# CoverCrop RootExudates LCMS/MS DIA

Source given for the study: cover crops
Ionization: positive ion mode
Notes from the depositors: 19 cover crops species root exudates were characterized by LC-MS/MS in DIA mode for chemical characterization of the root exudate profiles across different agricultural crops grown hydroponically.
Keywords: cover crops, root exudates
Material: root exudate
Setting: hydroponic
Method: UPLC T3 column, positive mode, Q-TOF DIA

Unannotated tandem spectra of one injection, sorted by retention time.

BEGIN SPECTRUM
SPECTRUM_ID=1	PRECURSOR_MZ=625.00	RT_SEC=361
77.0390 : 33
91.0542 : 44
105.0700 : 60
114.0916 : 55
115.0545 : 69
133.0659 : 23
161.0595 : 31
228.1675 : 31
236.1429 : 24
238.1578 : 30
240.1739 : 49
244.2061 : 59
252.1747 : 100
254.1903 : 70
256.2056 : 62
285.1103 : 32
389.2505 : 65
563.3033 : 45
END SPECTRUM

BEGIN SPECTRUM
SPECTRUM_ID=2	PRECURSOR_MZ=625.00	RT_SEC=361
77.0388 : 28
91.0541 : 41
105.0699 : 55
114.0912 : 60
115.0544 : 56
149.0964 : 23
161.0588 : 25
228.1659 : 31
236.1433 : 20
238.1580 : 32
240.1738 : 65
244.2057 : 79
252.1743 : 100
254.1900 : 65
256.2055 : 65
285.1102 : 24
389.2500 : 92
563.3023 : 47
END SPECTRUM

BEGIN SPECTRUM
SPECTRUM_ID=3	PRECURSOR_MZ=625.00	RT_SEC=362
91.0541 : 33
105.0698 : 37
114.0913 : 58
115.0545 : 38
131.0851 : 20
149.0964 : 25
228.1647 : 27
238.1583 : 25
240.1738 : 67
242.1898 : 21
244.2059 : 78
252.1741 : 86
254.1902 : 54
256.2057 : 61
266.1880 : 27
389.2507 : 100
471.1835 : 20
563.3028 : 34
END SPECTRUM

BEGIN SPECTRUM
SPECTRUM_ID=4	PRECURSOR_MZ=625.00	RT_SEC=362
91.0541 : 29
105.0701 : 29
114.0914 : 56
115.0542 : 29
131.0857 : 19
149.0960 : 21
228.1657 : 25
240.1743 : 61
242.1892 : 20
244.2059 : 71
252.1742 : 73
254.1899 : 44
256.2057 : 61
266.1866 : 33
389.2504 : 100
471.1837 : 40
563.3022 : 23
601.1891 : 32
END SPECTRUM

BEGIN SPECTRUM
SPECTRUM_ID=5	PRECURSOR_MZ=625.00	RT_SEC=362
77.0388 : 22
91.0541 : 34
105.0699 : 37
114.0913 : 59
115.0539 : 37
240.1738 : 58
242.1893 : 25
244.2054 : 67
252.1746 : 69
254.1897 : 42
256.2055 : 65
266.1831 : 47
282.1375 : 22
389.2502 : 100
471.1832 : 67
563.3021 : 25
601.1884 : 89
602.1921 : 25
END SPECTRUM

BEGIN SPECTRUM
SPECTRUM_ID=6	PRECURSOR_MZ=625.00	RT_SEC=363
77.0388 : 24
91.0544 : 27
105.0700 : 34
114.0912 : 35
115.0541 : 34
161.0603 : 18
240.1743 : 32
244.2059 : 34
252.1743 : 33
254.1907 : 24
256.2058 : 39
266.1785 : 29
282.1374 : 27
389.2500 : 61
471.1830 : 51
563.3014 : 19
601.1882 : 100
602.1920 : 28
END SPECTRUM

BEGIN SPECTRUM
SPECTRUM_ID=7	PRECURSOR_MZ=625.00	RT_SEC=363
77.0387 : 19
91.0543 : 20
105.0700 : 29
114.0915 : 22
115.0542 : 30
161.0596 : 16
222.1292 : 16
240.1737 : 18
244.2054 : 17
252.1741 : 18
254.1902 : 16
256.2053 : 24
266.1766 : 17
282.1372 : 19
389.2499 : 40
471.1825 : 30
601.1877 : 100
602.1916 : 29
END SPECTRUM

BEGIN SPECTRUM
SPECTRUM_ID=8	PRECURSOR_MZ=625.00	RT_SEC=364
77.0387 : 15
91.0545 : 14
105.0700 : 22
114.0914 : 15
115.0545 : 25
161.0597 : 14
222.1284 : 17
240.1744 : 12
244.2059 : 10
249.0435 : 14
252.1740 : 11
254.1900 : 15
256.2055 : 16
266.1816 : 11
389.2501 : 29
471.1832 : 14
601.1883 : 100
602.1919 : 29
END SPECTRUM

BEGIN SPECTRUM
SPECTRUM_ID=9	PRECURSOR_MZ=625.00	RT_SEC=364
77.0387 : 12
91.0543 : 11
103.0539 : 8
105.0699 : 18
114.0913 : 12
115.0542 : 20
161.0598 : 11
173.0271 : 9
222.1281 : 18
240.1737 : 10
244.2053 : 8
249.0431 : 13
252.1736 : 9
254.1901 : 21
256.2052 : 13
389.2498 : 23
601.1873 : 100
602.1916 : 29
END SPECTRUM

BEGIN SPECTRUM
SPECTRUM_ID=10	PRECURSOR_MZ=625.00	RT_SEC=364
77.0384 : 13
91.0541 : 12
103.0543 : 9
105.0700 : 20
114.0914 : 15
115.0542 : 21
161.0597 : 11
173.0273 : 8
222.1279 : 23
240.1734 : 12
244.2055 : 10
249.0429 : 13
252.1739 : 11
254.1905 : 32
256.2055 : 15
389.2502 : 23
601.1876 : 100
602.1913 : 29
END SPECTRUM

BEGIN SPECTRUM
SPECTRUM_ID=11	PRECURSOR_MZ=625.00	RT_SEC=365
77.0386 : 18
91.0543 : 16
105.0696 : 25
114.0911 : 25
115.0544 : 26
161.0591 : 14
222.1279 : 41
236.1427 : 16
240.1740 : 21
244.2052 : 15
249.0426 : 18
252.1740 : 21
254.1904 : 55
256.2051 : 25
258.2210 : 12
389.2495 : 31
601.1872 : 100
602.1920 : 28
END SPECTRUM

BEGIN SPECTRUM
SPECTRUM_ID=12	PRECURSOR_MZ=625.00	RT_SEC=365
77.0389 : 32
91.0543 : 30
105.0700 : 48
114.0912 : 52
115.0544 : 44
222.1278 : 94
236.1430 : 43
240.1738 : 48
244.2056 : 36
249.0434 : 30
252.1744 : 53
254.1910 : 100
256.2056 : 55
258.2212 : 33
266.1911 : 25
389.2507 : 64
601.1884 : 99
602.1924 : 29
END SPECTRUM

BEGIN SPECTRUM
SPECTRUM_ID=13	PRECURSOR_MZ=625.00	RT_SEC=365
77.0383 : 20
105.0699 : 34
114.0912 : 45
115.0540 : 28
207.1038 : 21
222.1275 : 100
223.1315 : 22
228.1642 : 21
236.1432 : 40
240.1735 : 43
244.2054 : 31
252.1743 : 56
254.1900 : 66
256.2050 : 49
258.2209 : 32
266.1893 : 22
389.2499 : 47
601.1877 : 29
END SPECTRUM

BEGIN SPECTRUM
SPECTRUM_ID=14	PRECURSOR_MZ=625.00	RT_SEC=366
105.0701 : 21
114.0912 : 37
115.0542 : 17
198.1474 : 15
207.1037 : 21
222.1278 : 100
223.1324 : 21
228.1657 : 19
230.1758 : 21
236.1431 : 27
240.1738 : 33
244.2057 : 29
252.1745 : 46
254.1897 : 40
256.2056 : 43
258.2213 : 25
266.1913 : 20
389.2507 : 32
END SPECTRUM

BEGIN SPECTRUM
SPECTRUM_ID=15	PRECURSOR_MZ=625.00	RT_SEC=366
105.0699 : 16
114.0913 : 35
149.0956 : 15
198.1479 : 32
207.1039 : 21
222.1277 : 100
223.1317 : 21
228.1656 : 18
230.1752 : 21
236.1424 : 21
240.1734 : 32
244.2056 : 29
252.1743 : 39
254.1879 : 34
256.2054 : 43
258.2207 : 26
266.1896 : 16
389.2501 : 22
END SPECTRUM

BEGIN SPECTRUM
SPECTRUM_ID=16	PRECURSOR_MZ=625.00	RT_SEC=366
91.0539 : 17
105.0699 : 17
114.0915 : 44
149.0960 : 18
198.1484 : 58
207.1042 : 20
222.1279 : 100
223.1322 : 21
230.1748 : 19
236.1431 : 18
240.1740 : 42
244.2054 : 34
252.1743 : 43
254.1879 : 41
256.2056 : 49
258.2212 : 29
266.1905 : 23
389.2505 : 19
END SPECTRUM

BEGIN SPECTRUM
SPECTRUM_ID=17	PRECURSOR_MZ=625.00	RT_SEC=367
91.0542 : 30
105.0701 : 26
114.0914 : 66
115.0541 : 24
128.0624 : 25
149.0959 : 27
198.1483 : 87
222.1282 : 100
228.1641 : 26
240.1737 : 73
242.1896 : 28
244.2056 : 48
252.1740 : 61
254.1878 : 62
256.2055 : 72
258.2211 : 46
266.1895 : 37
268.2082 : 25
END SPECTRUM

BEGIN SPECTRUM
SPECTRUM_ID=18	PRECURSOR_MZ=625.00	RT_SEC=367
91.0544 : 42
114.0913 : 85
128.0625 : 35
149.0960 : 35
198.1487 : 79
222.1288 : 75
240.1729 : 100
242.1899 : 39
244.2054 : 54
246.1848 : 41
252.1742 : 79
254.1882 : 77
256.2054 : 89
258.2212 : 55
266.1911 : 50
285.1094 : 37
607.3287 : 36
619.4396 : 35
END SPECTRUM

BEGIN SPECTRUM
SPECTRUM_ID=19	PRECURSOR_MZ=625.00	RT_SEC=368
91.0542 : 34
105.0702 : 27
114.0915 : 69
128.0624 : 29
149.0962 : 28
198.1477 : 36
222.1275 : 29
240.1713 : 100
242.1893 : 36
244.2059 : 42
246.1853 : 38
252.1742 : 79
254.1886 : 70
256.2056 : 74
258.2213 : 44
266.1917 : 41
285.1101 : 44
607.3281 : 53
END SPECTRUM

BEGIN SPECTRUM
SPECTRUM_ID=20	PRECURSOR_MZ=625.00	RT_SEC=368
91.0546 : 25
114.0913 : 52
128.0626 : 21
149.0963 : 22
240.1684 : 100
242.1895 : 31
244.2057 : 31
246.1844 : 25
252.1745 : 64
254.1891 : 59
256.2054 : 55
258.2215 : 36
266.1907 : 32
268.2081 : 19
285.1096 : 36
530.2973 : 20
563.3027 : 24
607.3285 : 49
END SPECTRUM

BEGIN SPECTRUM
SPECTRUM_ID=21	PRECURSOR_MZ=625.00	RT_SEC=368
91.0543 : 17
114.0915 : 43
131.0851 : 16
149.0956 : 18
240.1666 : 100
242.1894 : 25
244.2058 : 26
252.1743 : 52
254.1894 : 56
256.2049 : 46
258.2211 : 32
266.1918 : 26
270.2210 : 17
285.1099 : 30
506.3555 : 20
530.2958 : 22
563.3027 : 23
607.3286 : 36
END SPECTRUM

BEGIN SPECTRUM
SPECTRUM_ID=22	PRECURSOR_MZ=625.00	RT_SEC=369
114.0914 : 45
131.0847 : 19
149.0960 : 19
234.1273 : 18
240.1665 : 100
241.1703 : 19
242.1895 : 27
244.2057 : 28
252.1745 : 50
254.1896 : 66
256.2054 : 49
258.2207 : 33
266.1913 : 25
285.1096 : 24
506.3543 : 18
530.2955 : 23
563.3027 : 22
607.3282 : 28
END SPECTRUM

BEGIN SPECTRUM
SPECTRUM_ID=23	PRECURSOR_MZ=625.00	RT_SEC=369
91.0541 : 19
105.0700 : 18
114.0912 : 50
115.0541 : 19
149.0960 : 23
234.1281 : 28
240.1680 : 100
242.1893 : 25
244.2053 : 28
252.1742 : 49
254.1895 : 75
256.2049 : 52
258.2211 : 44
266.1919 : 29
270.2215 : 20
530.2969 : 21
563.3030 : 20
607.3292 : 28
END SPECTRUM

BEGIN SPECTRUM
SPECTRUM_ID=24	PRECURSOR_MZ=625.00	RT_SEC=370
77.0388 : 30
91.0542 : 31
105.0698 : 46
114.0913 : 69
115.0544 : 45
149.0957 : 27
234.1275 : 38
240.1713 : 100
242.1896 : 37
244.2055 : 37
252.1743 : 64
254.1888 : 99
256.2049 : 64
258.2212 : 62
266.1910 : 37
270.2202 : 28
343.1506 : 41
607.3278 : 50
END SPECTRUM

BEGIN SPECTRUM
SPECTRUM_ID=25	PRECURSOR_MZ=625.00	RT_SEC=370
77.0387 : 54
91.0541 : 42
103.0541 : 38
105.0698 : 76
114.0915 : 82
115.0539 : 67
240.1728 : 87
242.1893 : 50
244.2057 : 36
252.1742 : 63
254.1886 : 100
256.2052 : 64
258.2211 : 65
266.1913 : 45
270.2210 : 34
343.1507 : 51
607.3273 : 52
619.4382 : 41
END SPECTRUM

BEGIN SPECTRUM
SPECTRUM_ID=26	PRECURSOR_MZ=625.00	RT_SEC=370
77.0386 : 77
79.0543 : 38
91.0539 : 52
103.0539 : 52
105.0697 : 99
114.0914 : 83
115.0541 : 86
161.0597 : 53
240.1734 : 66
242.1897 : 54
252.1738 : 56
254.1894 : 100
256.2053 : 63
258.2213 : 67
266.1904 : 47
343.1507 : 37
607.3273 : 48
619.4390 : 56
END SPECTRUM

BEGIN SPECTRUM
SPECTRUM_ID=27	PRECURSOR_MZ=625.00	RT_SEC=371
77.0387 : 76
79.0543 : 38
91.0541 : 54
103.0538 : 53
105.0699 : 99
114.0915 : 82
115.0542 : 91
161.0593 : 50
240.1732 : 62
242.1897 : 54
252.1739 : 50
254.1894 : 100
256.2054 : 66
258.2212 : 74
266.1911 : 50
270.2207 : 38
607.3282 : 46
619.4382 : 54
END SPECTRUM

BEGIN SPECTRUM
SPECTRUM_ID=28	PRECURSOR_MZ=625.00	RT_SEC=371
77.0388 : 64
79.0545 : 35
91.0542 : 52
103.0543 : 39
105.0700 : 85
114.0914 : 74
115.0543 : 79
161.0594 : 40
240.1733 : 49
242.1900 : 43
252.1740 : 47
254.1900 : 100
256.2050 : 58
258.2212 : 75
266.1909 : 50
270.2204 : 38
607.3276 : 45
619.4384 : 35
END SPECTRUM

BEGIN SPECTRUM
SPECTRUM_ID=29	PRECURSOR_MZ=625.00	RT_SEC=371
77.0387 : 44
91.0542 : 47
103.0544 : 31
105.0700 : 59
114.0913 : 71
115.0544 : 55
149.0963 : 33
240.1738 : 49
242.1902 : 40
244.2059 : 29
252.1747 : 54
254.1903 : 100
256.2053 : 59
258.2218 : 81
266.1904 : 55
270.2207 : 40
329.1358 : 31
607.3283 : 44
END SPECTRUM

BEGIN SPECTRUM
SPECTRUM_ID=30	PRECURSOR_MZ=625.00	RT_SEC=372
91.0542 : 48
105.0699 : 50
114.0913 : 73
115.0541 : 49
149.0958 : 33
240.1731 : 47
242.1895 : 46
252.1749 : 72
254.1899 : 100
256.2051 : 61
258.2215 : 90
266.1906 : 68
268.2072 : 32
270.2209 : 45
280.1924 : 54
287.1263 : 36
329.1359 : 65
607.3291 : 39
END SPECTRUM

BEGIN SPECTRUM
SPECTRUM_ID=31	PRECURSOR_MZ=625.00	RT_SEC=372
91.0543 : 41
105.0702 : 32
114.0913 : 53
115.0541 : 32
128.0625 : 27
149.0962 : 26
240.1741 : 33
242.1898 : 39
252.1748 : 61
254.1902 : 75
256.2051 : 46
258.2215 : 65
266.1907 : 54
270.2204 : 39
280.1913 : 100
287.1252 : 61
329.1359 : 79
444.3098 : 26
END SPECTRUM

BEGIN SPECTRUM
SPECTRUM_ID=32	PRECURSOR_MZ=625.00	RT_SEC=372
91.0543 : 31
114.0915 : 32
115.0541 : 21
128.0623 : 21
137.0598 : 22
236.1431 : 20
240.1739 : 23
242.1903 : 27
252.1745 : 40
254.1896 : 46
256.2052 : 28
258.2214 : 42
266.1911 : 34
270.2214 : 25
280.1909 : 100
287.1256 : 76
329.1359 : 65
444.3104 : 27
END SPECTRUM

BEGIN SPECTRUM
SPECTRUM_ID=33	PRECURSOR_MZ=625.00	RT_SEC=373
91.0544 : 29
114.0914 : 27
115.0544 : 19
137.0595 : 28
159.1164 : 18
240.1745 : 21
242.1898 : 22
252.1746 : 33
254.1899 : 37
256.2056 : 24
258.2212 : 33
265.1436 : 23
266.1909 : 31
270.2209 : 24
280.1908 : 94
287.1252 : 100
329.1358 : 59
444.3093 : 26
END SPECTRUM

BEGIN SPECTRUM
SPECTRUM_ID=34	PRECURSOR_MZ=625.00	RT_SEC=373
91.0544 : 23
114.0912 : 19
119.0857 : 16
137.0595 : 27
240.1738 : 16
242.1892 : 15
252.1742 : 20
254.1897 : 28
256.2051 : 18
258.2213 : 25
265.1432 : 22
266.1899 : 23
270.2209 : 24
280.1909 : 56
287.1250 : 100
288.1289 : 16
329.1355 : 39
444.3089 : 15
END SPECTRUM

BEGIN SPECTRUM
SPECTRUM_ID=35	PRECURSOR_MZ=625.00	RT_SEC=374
91.0542 : 17
105.0699 : 12
114.0912 : 16
119.0854 : 15
126.1278 : 30
137.0597 : 29
240.1740 : 13
252.1743 : 15
254.1903 : 26
256.2054 : 15
258.2215 : 19
265.1434 : 22
266.1905 : 17
270.2214 : 26
280.1909 : 40
287.1252 : 100
288.1290 : 16
329.1359 : 27
END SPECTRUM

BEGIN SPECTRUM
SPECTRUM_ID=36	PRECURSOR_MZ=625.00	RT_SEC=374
91.0545 : 16
109.0646 : 11
114.0915 : 14
119.0853 : 13
126.1277 : 70
137.0598 : 28
240.1745 : 11
252.1746 : 14
254.1897 : 27
256.2054 : 13
258.2215 : 19
265.1435 : 22
266.1912 : 16
270.2213 : 28
280.1909 : 41
287.1253 : 100
288.1288 : 15
329.1359 : 18
END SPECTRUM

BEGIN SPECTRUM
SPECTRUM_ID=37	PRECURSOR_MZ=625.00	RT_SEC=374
91.0543 : 12
114.0914 : 12
119.0854 : 11
126.1277 : 100
137.0600 : 23
238.1584 : 15
240.1737 : 10
252.1744 : 11
254.1901 : 25
256.2052 : 11
258.2209 : 17
265.1432 : 18
266.1909 : 15
270.2213 : 24
280.1909 : 41
287.1249 : 78
288.1290 : 12
329.1352 : 10
END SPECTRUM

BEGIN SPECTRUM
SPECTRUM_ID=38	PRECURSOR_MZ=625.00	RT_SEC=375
91.0544 : 9
114.0914 : 11
119.0855 : 9
126.1278 : 100
127.1312 : 8
137.0597 : 14
222.1305 : 8
238.1586 : 24
240.1739 : 10
252.1747 : 12
254.1900 : 21
256.2050 : 9
258.2216 : 16
265.1439 : 12
266.1909 : 14
270.2213 : 20
280.1908 : 33
287.1253 : 54
END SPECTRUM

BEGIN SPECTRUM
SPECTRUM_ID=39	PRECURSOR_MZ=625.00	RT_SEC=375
91.0544 : 10
114.0916 : 15
126.1277 : 100
131.0849 : 11
137.0601 : 12
149.0964 : 11
222.1379 : 22
238.1588 : 43
240.1737 : 14
252.1745 : 18
254.1897 : 26
256.2053 : 13
258.2216 : 24
266.1904 : 19
270.2214 : 24
280.1914 : 30
287.1251 : 43
607.3281 : 11
END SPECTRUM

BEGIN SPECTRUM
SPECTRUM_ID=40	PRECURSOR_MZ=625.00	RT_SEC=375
114.0915 : 29
126.1278 : 100
131.0853 : 23
149.0961 : 24
222.1393 : 95
223.1374 : 22
238.1588 : 76
240.1737 : 27
252.1747 : 38
254.1902 : 49
256.2050 : 23
258.2212 : 44
266.1906 : 32
268.1996 : 24
270.2209 : 38
280.1916 : 27
287.1255 : 36
607.3289 : 29
END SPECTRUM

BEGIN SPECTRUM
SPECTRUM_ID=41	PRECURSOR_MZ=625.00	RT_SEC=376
114.0915 : 18
121.1010 : 14
126.1279 : 29
131.0853 : 20
149.0963 : 21
222.1408 : 100
223.1404 : 21
238.1586 : 39
240.1741 : 21
242.1903 : 15
252.1743 : 25
254.1900 : 41
256.2051 : 17
258.2216 : 33
266.1908 : 23
268.2004 : 22
270.2209 : 25
607.3290 : 23
END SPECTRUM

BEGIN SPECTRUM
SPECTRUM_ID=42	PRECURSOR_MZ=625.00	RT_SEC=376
114.0914 : 16
121.1011 : 12
126.1279 : 10
131.0848 : 18
149.0962 : 20
222.1420 : 100
223.1425 : 19
238.1581 : 24
240.1738 : 16
242.1901 : 12
252.1746 : 25
254.1902 : 45
256.2054 : 15
258.2216 : 29
266.1911 : 20
268.2021 : 19
270.2213 : 20
607.3297 : 17
END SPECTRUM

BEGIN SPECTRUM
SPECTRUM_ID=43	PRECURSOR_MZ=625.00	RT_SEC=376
91.0544 : 12
114.0915 : 19
121.1010 : 15
131.0851 : 19
149.0960 : 22
222.1405 : 100
238.1580 : 28
240.1736 : 18
242.1898 : 12
252.1751 : 34
254.1900 : 65
255.1933 : 13
256.2050 : 18
258.2217 : 37
266.1907 : 27
268.2039 : 26
270.2211 : 24
607.3275 : 13
END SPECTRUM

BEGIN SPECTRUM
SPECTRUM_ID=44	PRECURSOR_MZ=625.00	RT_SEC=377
91.0546 : 18
114.0914 : 28
131.0848 : 23
149.0960 : 26
152.1070 : 18
222.1385 : 99
238.1579 : 42
240.1741 : 23
252.1749 : 51
254.1901 : 100
255.1932 : 20
256.2051 : 24
258.2214 : 53
266.1906 : 41
268.2052 : 44
270.2213 : 36
437.2159 : 24
485.1781 : 16
END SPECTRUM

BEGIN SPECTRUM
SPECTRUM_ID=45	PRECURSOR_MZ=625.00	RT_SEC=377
91.0542 : 17
114.0911 : 29
131.0850 : 17
149.0961 : 22
222.1337 : 61
238.1577 : 43
240.1740 : 21
248.1439 : 17
252.1747 : 48
254.1902 : 100
255.1939 : 20
256.2050 : 26
258.2216 : 56
266.1908 : 44
268.2056 : 48
270.2213 : 40
437.2161 : 29
485.1780 : 26
END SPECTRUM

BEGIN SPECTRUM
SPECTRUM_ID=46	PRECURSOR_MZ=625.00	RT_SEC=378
91.0546 : 18
114.0913 : 33
149.0957 : 20
212.1642 : 31
222.1301 : 51
238.1576 : 42
240.1745 : 25
242.1896 : 22
252.1742 : 43
254.1900 : 100
255.1938 : 20
256.2047 : 29
258.2215 : 67
266.1904 : 53
268.2059 : 59
270.2213 : 45
437.2148 : 27
485.1784 : 34
END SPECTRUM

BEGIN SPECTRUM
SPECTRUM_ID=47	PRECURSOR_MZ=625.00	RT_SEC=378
91.0543 : 20
114.0914 : 37
131.0848 : 19
149.0959 : 22
212.1639 : 97
222.1286 : 54
238.1566 : 38
240.1736 : 32
242.1899 : 37
252.1741 : 41
254.1900 : 100
256.2052 : 32
258.2213 : 80
266.1904 : 64
268.2060 : 86
270.2209 : 61
437.2159 : 23
485.1785 : 29
END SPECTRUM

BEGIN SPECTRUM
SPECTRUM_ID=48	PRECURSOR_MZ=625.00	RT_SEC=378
91.0544 : 13
114.0913 : 23
149.0960 : 15
212.1644 : 100
213.1654 : 17
222.1286 : 34
236.1429 : 12
238.1569 : 20
240.1737 : 21
242.1904 : 30
252.1745 : 23
254.1897 : 50
256.2052 : 18
258.2216 : 50
266.1907 : 38
268.2061 : 80
269.2090 : 16
270.2210 : 40
END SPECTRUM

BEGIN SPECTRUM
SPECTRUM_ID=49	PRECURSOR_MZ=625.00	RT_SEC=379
91.0541 : 13
114.0915 : 22
149.0959 : 12
212.1644 : 100
213.1627 : 18
222.1284 : 32
236.1432 : 20
238.1554 : 17
240.1740 : 20
242.1904 : 29
252.1743 : 24
254.1903 : 48
256.2051 : 17
258.2217 : 56
266.1911 : 39
268.2060 : 94
269.2092 : 18
270.2213 : 45
END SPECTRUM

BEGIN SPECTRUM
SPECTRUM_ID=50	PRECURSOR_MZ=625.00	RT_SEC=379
114.0914 : 28
131.0853 : 16
149.0958 : 17
212.1638 : 84
222.1317 : 40
236.1434 : 33
238.1570 : 14
240.1735 : 23
242.1903 : 30
252.1746 : 28
254.1898 : 61
256.2044 : 19
258.2213 : 80
259.2245 : 15
266.1907 : 51
268.2055 : 100
269.2084 : 16
270.2209 : 54
END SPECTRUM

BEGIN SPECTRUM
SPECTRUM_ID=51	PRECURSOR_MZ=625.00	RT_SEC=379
91.0546 : 15
114.0913 : 27
131.0848 : 15
149.0955 : 16
212.1635 : 44
222.1414 : 54
236.1429 : 35
240.1740 : 20
242.1898 : 25
252.1742 : 28
254.1896 : 76
256.2041 : 21
258.2213 : 100
259.2248 : 19
266.1902 : 54
268.2048 : 68
270.2206 : 55
607.3281 : 17
END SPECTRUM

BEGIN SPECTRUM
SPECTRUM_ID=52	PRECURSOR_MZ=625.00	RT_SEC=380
114.0916 : 23
140.0705 : 20
149.0963 : 14
212.1638 : 16
222.1470 : 71
223.1478 : 15
236.1432 : 27
240.1739 : 17
242.1901 : 18
252.1745 : 28
254.1900 : 74
256.2050 : 18
258.2216 : 100
259.2254 : 20
266.1905 : 48
268.2038 : 39
270.2214 : 44
607.3287 : 16
END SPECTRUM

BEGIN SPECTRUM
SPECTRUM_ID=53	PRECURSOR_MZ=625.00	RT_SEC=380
114.0914 : 21
140.0703 : 28
149.0960 : 15
222.1482 : 100
223.1504 : 15
236.1431 : 21
240.1739 : 16
242.1899 : 16
252.1747 : 31
254.1900 : 75
255.1938 : 14
256.2047 : 18
258.2215 : 97
259.2248 : 18
266.1904 : 50
268.2004 : 33
270.2211 : 42
386.2688 : 14
END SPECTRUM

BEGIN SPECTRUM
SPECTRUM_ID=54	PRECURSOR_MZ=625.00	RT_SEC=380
114.0916 : 18
140.0707 : 30
149.0959 : 12
222.1485 : 100
223.1508 : 16
232.1323 : 12
236.1430 : 11
240.1741 : 12
252.1750 : 33
254.1904 : 62
256.2055 : 16
258.2220 : 71
259.2249 : 14
266.1906 : 48
268.1983 : 32
270.2213 : 37
380.1827 : 14
386.2691 : 15
END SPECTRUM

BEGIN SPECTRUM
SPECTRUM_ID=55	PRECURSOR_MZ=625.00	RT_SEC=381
114.0914 : 18
140.0704 : 30
149.0234 : 26
149.0954 : 13
222.1485 : 100
223.1499 : 17
238.1574 : 12
240.1743 : 12
252.1748 : 42
254.1901 : 56
256.2042 : 16
258.2214 : 61
266.1903 : 50
268.1978 : 36
270.2209 : 40
380.1831 : 18
386.2682 : 15
439.2307 : 13
END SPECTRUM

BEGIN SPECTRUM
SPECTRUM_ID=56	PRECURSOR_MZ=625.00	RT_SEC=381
114.0914 : 22
121.0286 : 29
140.0703 : 28
149.0234 : 77
149.0949 : 17
207.0657 : 26
222.1482 : 100
252.1751 : 64
254.1900 : 61
256.2047 : 22
258.2213 : 65
266.1909 : 62
268.1982 : 45
270.2210 : 53
380.1828 : 23
395.0730 : 31
439.2298 : 26
493.1689 : 20
END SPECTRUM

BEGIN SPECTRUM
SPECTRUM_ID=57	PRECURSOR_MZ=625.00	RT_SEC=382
114.0915 : 18
121.0285 : 39
149.0232 : 100
150.1278 : 19
151.0326 : 32
207.0650 : 32
222.1470 : 47
236.1429 : 19
252.1748 : 46
254.1901 : 49
256.2046 : 15
258.2214 : 47
266.1905 : 40
268.1988 : 32
270.2215 : 40
395.0732 : 61
439.2307 : 22
493.1689 : 17
END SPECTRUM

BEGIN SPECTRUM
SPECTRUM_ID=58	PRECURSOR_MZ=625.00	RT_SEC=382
114.0916 : 15
121.0286 : 38
149.0233 : 100
150.1278 : 27
151.0326 : 66
207.0654 : 31
222.1426 : 28
236.1432 : 24
252.1748 : 31
254.1900 : 44
256.2054 : 14
258.2216 : 40
266.1906 : 31
268.1984 : 28
270.2209 : 35
314.2469 : 14
395.0732 : 69
439.2304 : 15
END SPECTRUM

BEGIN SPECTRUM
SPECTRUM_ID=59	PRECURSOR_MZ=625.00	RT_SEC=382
114.0917 : 12
121.0282 : 27
149.0233 : 73
150.1277 : 25
151.0323 : 100
207.0650 : 23
222.1305 : 21
233.1112 : 19
236.1431 : 28
252.1746 : 20
254.1903 : 38
258.2212 : 32
266.1910 : 24
268.1982 : 23
270.2211 : 29
272.2361 : 12
314.2471 : 13
395.0725 : 48
END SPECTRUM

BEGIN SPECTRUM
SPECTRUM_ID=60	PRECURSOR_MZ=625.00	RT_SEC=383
121.0285 : 14
149.0234 : 40
150.1277 : 17
151.0324 : 100
207.0654 : 11
222.1288 : 24
233.1114 : 20
236.1431 : 27
240.1740 : 10
252.1746 : 15
254.1909 : 31
258.2215 : 26
266.1903 : 17
268.1993 : 16
270.2212 : 23
272.2367 : 10
287.1253 : 10
395.0728 : 19
END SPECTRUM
